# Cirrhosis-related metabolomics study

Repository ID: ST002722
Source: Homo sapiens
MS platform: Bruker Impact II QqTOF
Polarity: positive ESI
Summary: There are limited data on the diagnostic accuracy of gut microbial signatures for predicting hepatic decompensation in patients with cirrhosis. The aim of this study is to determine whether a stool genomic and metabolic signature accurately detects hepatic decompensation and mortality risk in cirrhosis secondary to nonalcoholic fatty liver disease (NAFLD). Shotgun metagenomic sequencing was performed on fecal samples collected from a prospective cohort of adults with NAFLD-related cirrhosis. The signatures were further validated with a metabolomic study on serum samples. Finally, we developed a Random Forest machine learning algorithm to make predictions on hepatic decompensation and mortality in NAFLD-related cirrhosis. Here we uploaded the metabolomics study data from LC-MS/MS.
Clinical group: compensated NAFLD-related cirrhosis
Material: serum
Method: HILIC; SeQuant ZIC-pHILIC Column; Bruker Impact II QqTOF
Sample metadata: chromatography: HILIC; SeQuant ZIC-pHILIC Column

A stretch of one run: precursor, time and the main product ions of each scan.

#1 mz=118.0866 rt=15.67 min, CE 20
|Product m/z|abundance|
|:---|:---|
|118.086|100|

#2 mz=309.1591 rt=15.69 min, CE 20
|Product m/z|abundance|
|:---|:---|
|84.081|100|
|128.070|53|
|225.122|48|
|273.143|45|
|291.156|43|
|130.085|33|

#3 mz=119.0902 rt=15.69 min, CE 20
|Product m/z|abundance|
|:---|:---|
|118.085|100|

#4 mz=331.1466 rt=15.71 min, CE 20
|Product m/z|abundance|
|:---|:---|
|331.144|100|

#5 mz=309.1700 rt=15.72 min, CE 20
|Product m/z|abundance|
|:---|:---|
|84.081|100|
|128.070|87|
|273.144|76|
|130.086|69|
|291.155|58|
|225.122|55|

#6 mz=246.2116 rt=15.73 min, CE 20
|Product m/z|abundance|
|:---|:---|
|88.076|100|

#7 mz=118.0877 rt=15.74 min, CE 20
|Product m/z|abundance|
|:---|:---|
|118.086|100|

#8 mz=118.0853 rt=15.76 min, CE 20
|Product m/z|abundance|
|:---|:---|
|118.086|100|

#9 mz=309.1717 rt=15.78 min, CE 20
|Product m/z|abundance|
|:---|:---|
|84.081|100|
|128.070|84|
|225.123|59|
|273.144|56|
|291.156|51|
|130.085|25|
|110.060|18|

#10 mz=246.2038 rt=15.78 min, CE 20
|Product m/z|abundance|
|:---|:---|
|246.205|100|

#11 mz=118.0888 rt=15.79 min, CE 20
|Product m/z|abundance|
|:---|:---|
|118.087|100|

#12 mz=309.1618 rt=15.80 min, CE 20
|Product m/z|abundance|
|:---|:---|
|84.081|100|
|309.165|91|
|128.070|72|
|273.145|57|
|130.086|45|
|291.157|34|
|225.122|33|

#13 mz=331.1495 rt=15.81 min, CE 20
|Product m/z|abundance|
|:---|:---|
|331.148|100|

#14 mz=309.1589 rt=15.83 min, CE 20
|Product m/z|abundance|
|:---|:---|
|84.081|100|
|273.143|71|
|128.070|65|
|130.085|52|
|225.122|51|
|291.154|51|
|81.033|24|

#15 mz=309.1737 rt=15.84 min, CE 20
|Product m/z|abundance|
|:---|:---|
|84.081|100|
|128.070|82|
|273.144|60|
|130.085|56|
|225.122|49|
|291.157|40|

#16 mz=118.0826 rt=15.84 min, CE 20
|Product m/z|abundance|
|:---|:---|
|118.086|100|

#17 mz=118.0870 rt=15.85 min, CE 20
|Product m/z|abundance|
|:---|:---|
|118.085|100|

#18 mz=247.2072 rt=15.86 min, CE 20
|Product m/z|abundance|
|:---|:---|
|228.198|100|
|88.076|98|

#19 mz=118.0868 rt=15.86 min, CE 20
|Product m/z|abundance|
|:---|:---|
|118.086|100|

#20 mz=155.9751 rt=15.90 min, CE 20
|Product m/z|abundance|
|:---|:---|
|110.071|100|
|83.060|28|
|93.044|23|
|98.976|20|

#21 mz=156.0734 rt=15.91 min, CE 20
|Product m/z|abundance|
|:---|:---|
|110.072|100|
|83.060|20|
|98.976|18|

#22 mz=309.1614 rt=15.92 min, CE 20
|Product m/z|abundance|
|:---|:---|
|84.081|100|
|309.165|97|
|128.070|52|
|273.144|44|
|130.085|37|
|225.120|31|
|291.152|23|

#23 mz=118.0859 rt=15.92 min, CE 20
|Product m/z|abundance|
|:---|:---|
|118.086|100|

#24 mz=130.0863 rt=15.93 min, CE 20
|Product m/z|abundance|
|:---|:---|
|84.081|100|

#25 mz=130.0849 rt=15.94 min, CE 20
|Product m/z|abundance|
|:---|:---|
|84.081|100|

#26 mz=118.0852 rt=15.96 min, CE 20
|Product m/z|abundance|
|:---|:---|
|118.086|100|

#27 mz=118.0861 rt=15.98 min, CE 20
|Product m/z|abundance|
|:---|:---|
|118.086|100|

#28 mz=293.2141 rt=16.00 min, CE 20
|Product m/z|abundance|
|:---|:---|
|147.111|100|
|130.086|40|
|84.081|29|
|148.115|10|
|70.065|7|
|116.070|5|
|131.088|3|

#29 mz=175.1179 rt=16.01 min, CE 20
|Product m/z|abundance|
|:---|:---|
|70.065|100|

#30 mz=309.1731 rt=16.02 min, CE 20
|Product m/z|abundance|
|:---|:---|
|84.081|100|
|273.144|91|
|130.085|85|
|128.070|79|
|225.123|58|
|291.159|51|
